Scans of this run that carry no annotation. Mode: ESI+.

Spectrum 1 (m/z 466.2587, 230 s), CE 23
Top (60-100%) at m/z 245.3831 156.6144 130.4252 115.6154 108.0462 74.8730 73.8258 70.3431 61.6624.

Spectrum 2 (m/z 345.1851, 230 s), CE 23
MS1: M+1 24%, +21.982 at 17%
Top (60-100%) at m/z 109.1165 97.0566 88.9784 81.0358.

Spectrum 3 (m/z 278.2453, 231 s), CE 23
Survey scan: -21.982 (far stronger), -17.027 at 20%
Top (60-100%) at m/z 278.2465 202.0894.
High (25-60%) at m/z 173.8306 52.9724.

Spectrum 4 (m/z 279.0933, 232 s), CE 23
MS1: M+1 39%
Top (60-100%) at m/z 279.0930.
Low (0-5%) at m/z 233.2028 213.2268 160.8692 115.8875 80.9478 51.9353.

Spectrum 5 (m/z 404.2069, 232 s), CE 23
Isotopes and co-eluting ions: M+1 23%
Top (60-100%) at m/z 312.0839 239.9887 211.2329 207.1200 90.9395 51.0208.

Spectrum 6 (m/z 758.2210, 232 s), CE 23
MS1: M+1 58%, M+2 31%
Top (60-100%) at m/z 503.1071 429.0880 299.0616.
High (25-60%) at m/z 415.0364 359.0289 355.0706 281.0509.
Mid (5-25%) at m/z 629.6682 571.4459 341.0186 239.0953 228.9669 225.0437 221.0847 202.0892 177.1684 167.0558 149.0452 113.9155 101.0354.
Low (0-5%) at m/z 120.0815.

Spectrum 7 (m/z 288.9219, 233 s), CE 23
Top (60-100%) at m/z 138.1763 130.1072 117.9213 90.9770 52.0423.

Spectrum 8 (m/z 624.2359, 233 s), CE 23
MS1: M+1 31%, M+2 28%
Top (60-100%) at m/z 202.0776.
High (25-60%) at m/z 88.1016.
Mid (5-25%) at m/z 517.3652 482.3556 386.6725 345.3601.

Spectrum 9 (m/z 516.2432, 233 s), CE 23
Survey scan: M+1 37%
Top (60-100%) at m/z 516.2430.
Mid (5-25%) at m/z 202.0778.
Low (0-5%) at m/z 514.5085 457.2319 408.2610 362.1456 228.9629 219.9165 190.9774 113.9807 106.1016.

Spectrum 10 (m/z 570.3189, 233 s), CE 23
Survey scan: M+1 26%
Top (60-100%) at m/z 184.0733.
High (25-60%) at m/z 202.0781.
Mid (5-25%) at m/z 570.3190 421.3508 263.9238 159.9206 144.0249 133.0854 88.8951.

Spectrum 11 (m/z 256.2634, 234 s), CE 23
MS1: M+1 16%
Top (60-100%) at m/z 256.2632.
Low (0-5%) at m/z 202.0780.

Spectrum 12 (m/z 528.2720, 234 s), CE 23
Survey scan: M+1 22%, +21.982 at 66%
Top (60-100%) at m/z 202.0775.
High (25-60%) at m/z 89.0597.
Mid (5-25%) at m/z 504.6604 458.0173 430.9617 154.0003.

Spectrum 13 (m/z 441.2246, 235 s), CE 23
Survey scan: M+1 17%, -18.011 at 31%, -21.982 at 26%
Top (60-100%) at m/z 441.2245.
Mid (5-25%) at m/z 202.0775.
Low (0-5%) at m/z 275.2164 260.1442 253.9177 240.0036 228.9616 213.7677 206.0942 64.9287 50.9040.

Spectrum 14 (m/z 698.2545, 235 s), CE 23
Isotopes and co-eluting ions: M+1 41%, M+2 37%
Top (60-100%) at m/z 202.0780.
Mid (5-25%) at m/z 633.2043 374.0929 369.1213 279.9940 239.0960 204.8020 190.8754 104.0094.

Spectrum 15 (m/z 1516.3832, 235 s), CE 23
Top (60-100%) at m/z 202.0779.
Mid (5-25%) at m/z 1211.0643 862.5029 718.3654 600.7589 504.3824 362.9536.

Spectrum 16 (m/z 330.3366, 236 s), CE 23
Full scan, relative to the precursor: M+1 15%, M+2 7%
Top (60-100%) at m/z 330.3368.
Mid (5-25%) at m/z 270.1940 188.1153 187.1120.
Low (0-5%) at m/z 302.7780 274.9580 146.1622.

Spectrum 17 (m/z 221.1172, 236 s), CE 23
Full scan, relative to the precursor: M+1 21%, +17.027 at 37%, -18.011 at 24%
Top (60-100%) at m/z 221.1172.
Mid (5-25%) at m/z 90.9766.
Low (0-5%) at m/z 166.9118 165.0551 162.0982.

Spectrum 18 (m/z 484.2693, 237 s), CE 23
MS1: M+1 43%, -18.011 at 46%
Top (60-100%) at m/z 484.2757.
Mid (5-25%) at m/z 341.7881 135.1665 59.9517 52.0790.

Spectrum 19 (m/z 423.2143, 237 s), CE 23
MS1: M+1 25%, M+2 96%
Top (60-100%) at m/z 423.2142.
Low (0-5%) at m/z 420.2626 412.7666 359.7455 335.0861 129.8463 115.9274.

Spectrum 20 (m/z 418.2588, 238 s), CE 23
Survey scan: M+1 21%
Top (60-100%) at m/z 405.9948 360.1864 318.7592 317.1246 300.8887 228.9669 129.8883 111.1318 104.0214 55.9928.

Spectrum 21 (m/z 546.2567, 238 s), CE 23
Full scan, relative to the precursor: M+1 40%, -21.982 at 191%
Top (60-100%) at m/z 546.2558.
Mid (5-25%) at m/z 184.0732.
Low (0-5%) at m/z 355.7046 239.2843 222.2053 145.9818 113.1382 86.0366.

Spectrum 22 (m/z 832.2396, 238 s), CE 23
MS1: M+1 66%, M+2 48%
Top (60-100%) at m/z 355.0699.
High (25-60%) at m/z 299.0622.
Mid (5-25%) at m/z 429.0886 415.0368 360.9293 281.0520 239.0950 225.0434 221.0849 217.7746.

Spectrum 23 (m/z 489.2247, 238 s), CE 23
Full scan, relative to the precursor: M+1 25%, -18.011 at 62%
Top (60-100%) at m/z 489.2253.
Mid (5-25%) at m/z 202.0893.
Low (0-5%) at m/z 415.7961 371.8191 116.8596 89.8790.

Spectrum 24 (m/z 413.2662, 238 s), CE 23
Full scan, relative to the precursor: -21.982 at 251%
Top (60-100%) at m/z 413.2663.
Mid (5-25%) at m/z 397.8619 291.1279 228.9623 213.8954 202.0893 142.8351 62.9334.

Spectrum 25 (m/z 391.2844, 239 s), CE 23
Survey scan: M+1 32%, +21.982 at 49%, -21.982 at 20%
Top (60-100%) at m/z 202.0893 167.8568.
High (25-60%) at m/z 347.1337 207.1118 169.9020 153.0582 142.0226 77.0832 71.0397.

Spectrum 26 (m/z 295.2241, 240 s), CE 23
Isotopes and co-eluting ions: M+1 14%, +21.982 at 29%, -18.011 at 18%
Top (60-100%) at m/z 295.2246.
Mid (5-25%) at m/z 195.7987 178.0292 169.8417 141.0448 74.8787.

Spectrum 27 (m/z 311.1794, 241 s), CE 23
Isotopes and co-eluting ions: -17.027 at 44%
Top (60-100%) at m/z 202.0894.
High (25-60%) at m/z 301.1798.

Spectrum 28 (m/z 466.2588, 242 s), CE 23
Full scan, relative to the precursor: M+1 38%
Top (60-100%) at m/z 364.0099 359.1719 347.2942 336.3785 131.0440 72.9759 70.0413.

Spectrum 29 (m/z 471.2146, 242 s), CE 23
Top (60-100%) at m/z 471.2134.
Mid (5-25%) at m/z 445.7639 432.8248 195.8961 154.8280 82.0886.

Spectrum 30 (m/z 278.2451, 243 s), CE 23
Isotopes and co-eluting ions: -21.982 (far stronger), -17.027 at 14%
Top (60-100%) at m/z 278.2465.
High (25-60%) at m/z 80.9675 76.8774.

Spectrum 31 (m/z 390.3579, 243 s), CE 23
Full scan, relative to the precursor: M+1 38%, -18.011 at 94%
Top (60-100%) at m/z 390.3574.
Mid (5-25%) at m/z 50.0184.
Low (0-5%) at m/z 222.9753 172.8022 171.1158 110.1287.

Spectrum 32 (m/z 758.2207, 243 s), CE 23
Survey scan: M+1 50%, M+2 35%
Top (60-100%) at m/z 299.0613.
High (25-60%) at m/z 503.1063 429.0888 415.0365 359.0286 355.0697.
Mid (5-25%) at m/z 758.2202 369.1223 341.0176 299.0814 295.1038 281.0508 239.0955 225.0433 221.0846 202.0892 167.0556 80.9480.
Low (0-5%) at m/z 674.3046 486.9111 343.3223 276.1074 257.1135 228.9677 222.7789 149.0453 134.0196 118.9165.

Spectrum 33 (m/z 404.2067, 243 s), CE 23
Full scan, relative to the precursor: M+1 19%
Top (60-100%) at m/z 255.8182 236.8862 176.7881 74.0266.

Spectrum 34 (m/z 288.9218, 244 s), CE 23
Top (60-100%) at m/z 256.2632 230.7655 220.9349 202.0893 123.9335 90.9767.
High (25-60%) at m/z 185.2383.

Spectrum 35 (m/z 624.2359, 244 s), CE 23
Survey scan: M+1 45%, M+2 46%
Top (60-100%) at m/z 614.3849 272.1550 202.0892 154.0859 88.9783.

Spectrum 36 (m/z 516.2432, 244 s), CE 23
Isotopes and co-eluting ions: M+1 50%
Top (60-100%) at m/z 516.2432.
Mid (5-25%) at m/z 457.2315.
Low (0-5%) at m/z 454.0995 379.6777 251.8124 228.9708 223.9643 173.8721.

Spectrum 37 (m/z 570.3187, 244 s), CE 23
Top (60-100%) at m/z 184.0735.
Mid (5-25%) at m/z 570.3196 463.2837 381.2664 228.9708 88.8755.
Low (0-5%) at m/z 503.0192 272.2055 202.9498 189.7871 107.0200.

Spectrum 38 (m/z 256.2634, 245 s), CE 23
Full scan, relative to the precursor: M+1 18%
Top (60-100%) at m/z 256.2632.

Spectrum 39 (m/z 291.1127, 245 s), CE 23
Top (60-100%) at m/z 291.1129.
Mid (5-25%) at m/z 104.8576 94.9208.

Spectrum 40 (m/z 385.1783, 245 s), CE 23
Top (60-100%) at m/z 385.1775.
Mid (5-25%) at m/z 273.1385 188.0251 67.0541.

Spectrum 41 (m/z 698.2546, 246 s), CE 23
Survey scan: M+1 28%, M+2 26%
Top (60-100%) at m/z 606.0016 369.1202 228.9666 202.0894 143.9605.
High (25-60%) at m/z 299.0617 260.9219 231.8147 131.1064 80.9557.

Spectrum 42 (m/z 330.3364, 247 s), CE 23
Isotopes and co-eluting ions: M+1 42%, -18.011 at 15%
Top (60-100%) at m/z 330.3367.
Mid (5-25%) at m/z 270.1935 188.1150 187.1121.
Low (0-5%) at m/z 284.2448 93.9065 60.0250.

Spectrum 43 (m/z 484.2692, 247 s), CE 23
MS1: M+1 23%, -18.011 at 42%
Top (60-100%) at m/z 484.2749.
Mid (5-25%) at m/z 278.4310 167.2392 163.7453 98.3787 96.4741 93.7847 87.1931 72.3446 60.9426 58.4358.

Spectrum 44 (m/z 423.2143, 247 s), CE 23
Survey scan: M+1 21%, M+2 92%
Top (60-100%) at m/z 423.2136.
Low (0-5%) at m/z 349.3233 238.2097 215.0172 86.1032.

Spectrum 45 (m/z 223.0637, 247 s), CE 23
Top (60-100%) at m/z 223.0637.
Mid (5-25%) at m/z 207.0324 202.0894 95.0918.

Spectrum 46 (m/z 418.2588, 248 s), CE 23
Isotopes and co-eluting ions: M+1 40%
Top (60-100%) at m/z 390.1738 363.1714 347.8879 330.1483 304.2027 290.8710 280.7206 240.8154 228.9639 214.0906 161.8034 79.9560.

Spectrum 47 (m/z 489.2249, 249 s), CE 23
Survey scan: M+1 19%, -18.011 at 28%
Top (60-100%) at m/z 489.2256.
Mid (5-25%) at m/z 228.9696 202.0778.
Low (0-5%) at m/z 469.1816 400.9863 83.9150 67.0976 67.0580 61.8860.

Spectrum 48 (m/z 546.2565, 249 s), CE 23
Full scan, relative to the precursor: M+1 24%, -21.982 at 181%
Top (60-100%) at m/z 546.2562.
Mid (5-25%) at m/z 184.0733.
Low (0-5%) at m/z 430.6973 391.6580 337.7798 311.0482 259.2808 243.1255 149.9902 140.8873 127.0689 126.0569 120.8688 111.8874.

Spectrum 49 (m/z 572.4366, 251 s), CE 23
Top (60-100%) at m/z 184.0733.
Mid (5-25%) at m/z 526.2327 202.0775.
Low (0-5%) at m/z 203.0815 177.1122.

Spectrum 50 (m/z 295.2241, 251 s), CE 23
Top (60-100%) at m/z 295.2246.
High (25-60%) at m/z 202.0658.
Mid (5-25%) at m/z 189.2020 167.0119 62.0797 51.9316 50.0042.

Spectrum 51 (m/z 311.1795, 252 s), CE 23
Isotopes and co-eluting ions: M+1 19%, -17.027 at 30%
Top (60-100%) at m/z 228.9720 174.8496 169.0303 161.0965 155.1144 76.0290 69.0780 51.0536.

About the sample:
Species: Homo sapiens
Mass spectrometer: Thermo Orbitrap Exploris 240
Sample: strain: HFF-hTERT fibroblasts; treatment: mock infection; time: 48 hours post infection; material: cultured fibroblast cells; sample source: Primary human fibroblast cells (HFF)
Project: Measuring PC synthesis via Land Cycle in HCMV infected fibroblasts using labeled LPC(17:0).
